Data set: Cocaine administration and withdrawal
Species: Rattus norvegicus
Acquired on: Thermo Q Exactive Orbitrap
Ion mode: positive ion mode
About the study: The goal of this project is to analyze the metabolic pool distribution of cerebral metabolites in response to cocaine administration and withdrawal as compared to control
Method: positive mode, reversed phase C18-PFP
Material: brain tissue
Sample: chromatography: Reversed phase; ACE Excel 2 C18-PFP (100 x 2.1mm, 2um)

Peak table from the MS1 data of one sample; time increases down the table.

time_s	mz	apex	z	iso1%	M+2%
208	600.9	3.0e4	-	-	-
208	990.7	2.8e4	-	-	-
209	444.9	6.4e4	-	-	-
209	329.5	4.9e4	-	-	-
209	923.9	3.6e4	-	-	-
209	249.3	3.5e4	-	-	-
209	238.2	9.7e4	-	-	-
209	921.6	5.9e4	-	-	-
209	920.5	5.2e4	-	-	-
209	289.1	4.0e4	-	-	-
209	589.2	3.6e4	-	-	-
209	394.4	2.9e4	-	-	-
209	588.6	3.4e4	-	-	-
210	214.0	7.8e4	-	-	-
210	260.1	4.9e4	-	-	-
210	117.3	4.5e4	-	-	-
210	859.5	4.4e4	-	-	-
210	140.2	2.9e4	-	-	-
210	218.0	6.3e4	-	-	-
210	851.4	3.4e4	-	-	-
211	631.2	5.0e4	-	-	-
211	818.3	4.4e4	-	-	-
211	389.3	1.2e5	-	-	-
211	696.4	8.1e4	1	41	17
211	390.3	7.1e4	1	36	-
211	817.6	6.2e4	-	-	-
211	359.9	5.2e4	-	-	-
211	776.2	4.8e4	-	-	-
211	687.3	4.4e4	-	-	-
211	340.2	3.3e4	-	-	-
211	824.5	7.9e4	1	36	-
211	348.7	6.6e4	-	-	-
211	817.1	3.2e4	-	-	-
211	226.2	3.2e4	-	-	-
211	811.7	2.8e4	-	-	-
212	416.3	3.9e4	-	-	-
212	811.0	3.9e4	-	-	-
212	399.2	3.0e4	-	-	-
213	208.1	4.2e4	-	-	-
213	668.8	4.2e4	-	-	-
213	769.3	2.7e4	1	73	-
213	343.2	8.5e4	-	-	-
213	95.3	5.4e4	-	-	-
213	344.2	4.1e4	1	30	-
213	835.7	3.2e4	-	-	-
213	621.3	3.1e4	1	41	-
213	346.2	2.9e4	-	-	-
214	306.2	8.9e4	1	27	16
214	807.5	4.8e4	-	-	-
214	224.1	4.2e4	-	-	-
214	221.1	3.8e4	-	-	-
214	347.3	3.3e4	-	-	-
214	969.8	3.3e4	-	-	-
214	854.4	3.0e4	-	-	-
215	853.6	1.1e5	1	20	-
215	852.8	1.0e5	-	-	-
215	807.1	5.4e4	-	-	-
215	868.7	4.9e4	1	38	-
215	688.5	4.1e4	-	-	-
215	304.2	4.0e4	-	-	-
215	831.9	3.1e4	-	-	-
215	370.9	8.9e4	1	27	-
215	745.6	8.8e4	1	30	-
215	740.4	5.8e4	-	-	-
215	381.9	5.8e4	1	19	-
215	951.6	5.1e4	-	-	-
215	362.3	4.2e4	-	-	-
215	174.2	3.9e4	-	-	-
216	813.1	1.0e5	-	-	-
216	824.3	6.0e4	-	-	-
216	438.3	5.2e4	-	-	-
216	973.5	4.3e4	-	-	-
216	377.2	3.9e4	-	-	-
216	861.2	3.7e4	1	38	-
216	891.9	6.2e4	1	41	-
216	162.1	5.5e4	-	-	-
216	932.7	3.3e4	-	-	-
216	913.8	3.1e4	-	-	-
216	131.2	2.9e4	-	-	-
217	952.5	5.7e4	-	-	-
217	914.4	3.8e4	-	-	-
217	717.7	3.4e4	-	-	-
217	855.4	3.3e4	-	-	-
217	89.3	2.9e4	-	-	-
217	682.5	2.8e4	1	36	-
217	790.8	2.7e4	-	-	-
217	797.4	4.1e4	-	-	-
217	268.0	3.2e4	-	-	-
217	817.5	6.6e4	1	52	-
217	273.2	5.8e4	-	-	-
217	352.3	5.4e4	-	-	-
217	141.2	3.2e4	-	-	-
217	903.1	3.1e4	-	-	-
217	251.2	3.1e4	-	-	-
218	897.1	5.5e4	1	69	-
218	938.6	4.4e4	-	-	-
218	923.7	4.2e4	1	50	-
218	518.4	3.8e4	-	-	-
218	394.3	3.7e4	-	-	-
218	235.2	3.6e4	-	-	-
